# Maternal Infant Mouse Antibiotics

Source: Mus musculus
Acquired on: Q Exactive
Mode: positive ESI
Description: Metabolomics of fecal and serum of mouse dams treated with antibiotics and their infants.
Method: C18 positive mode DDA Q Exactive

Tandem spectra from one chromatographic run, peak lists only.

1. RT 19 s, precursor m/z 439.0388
       mz    height
   96.922       999
   98.919       197
  104.107       113
  184.074        47
  258.110        60
  365.106       448
  366.109        50
  381.080       136

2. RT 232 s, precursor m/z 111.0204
       mz    height
   87.004        66
   88.004       999
   89.002       410
   97.010       390
   98.007       168
  100.025        47
  105.003        45

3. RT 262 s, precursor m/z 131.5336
       mz    height
   71.930       177
   72.937       104
   86.097        73
   87.004       100
   88.004       999
   89.002       518
   89.940       280
   97.010       475
   98.007       190
  107.951       335
  113.964       107
  115.964       409
  117.960       149
  125.961       191

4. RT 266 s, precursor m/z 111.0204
       mz    height
   87.004       113
   88.004       999
   89.002       398
   97.010       405
   98.007       178
  105.003        51

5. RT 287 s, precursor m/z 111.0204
       mz    height
   87.004        99
   88.004       999
   89.002       394
   97.010       445
   98.007       193
  105.003        65

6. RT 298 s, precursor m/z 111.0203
       mz    height
   87.004       120
   88.004       999
   89.002       448
   97.010       438
   98.007       194
  105.003        43

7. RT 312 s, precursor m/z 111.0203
       mz    height
   87.004       170
   88.004       999
   89.002       457
   97.010       425
   98.007       163

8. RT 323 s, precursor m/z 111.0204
       mz    height
   87.004       230
   88.004       999
   89.002       452
   97.010       412
   98.007       188

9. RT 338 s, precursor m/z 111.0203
       mz    height
   69.045        51
   87.004       150
   88.004       999
   89.002       454
   97.010       410
   98.007       179

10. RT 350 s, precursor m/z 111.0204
       mz    height
   69.045        42
   87.004       168
   88.004       999
   89.002       309
   91.891        54
   97.010       413
   98.007       148

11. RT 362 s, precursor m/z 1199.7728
       mz    height
   90.020        61
   91.891       127
  154.045        59
  166.880        59
  203.143       101
  214.183        61
  219.175       999
  220.178       251
  391.875        70
  476.851        68
  501.433        72
  724.983        68
  764.349        68
  832.149        66
  916.706        78
  919.160        69
 1037.069        73
 1120.909        79

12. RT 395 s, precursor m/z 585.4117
       mz    height
  176.144        45
  188.144        40
  189.127        66
  207.138       196
  216.138       103
  234.149       535
  235.133       102
  235.152        73
  244.133        45
  262.144       288
  280.155       999
  281.139       132
  281.158       155
  322.166        40
  336.218        69
  354.228        73

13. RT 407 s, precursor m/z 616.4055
       mz    height
  219.102       171
  229.086       246
  231.102       167
  247.097       421
  257.081       420
  259.097       194
  267.065       162
  275.092       378
  285.076       354
  293.102       165
  303.087       378
  303.159       153
  331.154       999
  332.157       206
  339.108       287
  349.165       275
  359.149       264
  377.160       180

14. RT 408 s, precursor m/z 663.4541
       mz    height
   57.070       796
  121.065       147
  147.117       106
  204.139       372
  251.047        72
  276.123       279
  294.134       124
  327.078       484
  328.081       106
  383.141       654
  384.144       137
  439.204       806
  440.207       193
  495.266       999
  496.270       292
  551.328       315
  552.332        95
  607.391        62

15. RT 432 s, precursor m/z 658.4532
       mz    height
  175.076       147
  187.076       463
  191.070       259
  215.070       999
  217.086       130
  233.081       375
  243.065       291
  261.076       315
  261.149       211
  275.128       151
  289.144       849
  290.147       154
  307.082       161
  317.139       626
  335.149       185
  363.217       272
  391.212       544
  392.215       131

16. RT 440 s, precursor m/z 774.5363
       mz    height
  201.091       153
  215.070       144
  229.086       476
  257.081       999
  259.097       139
  267.086       201
  275.092       375
  293.102       159
  295.118       165
  303.087       400
  303.159       149
  321.097       481
  331.155       274
  339.108       173
  359.149       230
  367.103       144
  377.160       238
  433.224       233

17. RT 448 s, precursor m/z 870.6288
       mz    height
   71.086        48
  185.096        48
  213.091       145
  231.102       127
  241.086       161
  249.113        41
  259.097       351
  261.113        75
  277.107       244
  287.092       224
  295.118        55
  305.102       346
  306.106        71
  323.113       999
  324.116       179
  341.124        41
  379.175       103
  397.186        50

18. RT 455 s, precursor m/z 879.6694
       mz    height
   71.086        70
  145.065       114
  254.155        90
  255.138        62
  256.170       223
  282.149       275
  284.165       272
  300.160       171
  302.175       300
  310.144       123
  328.155       409
  330.171       131
  346.166       101
  374.160       999
  375.165       187
  392.171       730
  393.174       224
  448.233       189

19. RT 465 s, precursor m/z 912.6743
       mz    height
   91.891        86
  215.107       100
  241.087       110
  243.102       135
  245.081       112
  259.097       244
  261.112       180
  269.081       160
  287.092       283
  289.107       100
  305.102       260
  311.113        85
  314.175        78
  315.086       122
  333.098       357
  351.108       999
  352.111       150
  378.191       161

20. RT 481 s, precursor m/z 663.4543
       mz    height
   57.070       999
  121.065        60
  147.117       131
  204.138        64
  251.048        80
  276.123        82
  327.079       559
  328.082       101
  383.141       635
  384.145       176
  439.204       790
  440.207       248
  441.210        55
  495.266       890
  496.270       266
  551.330       346
  552.331       134
  607.392       108
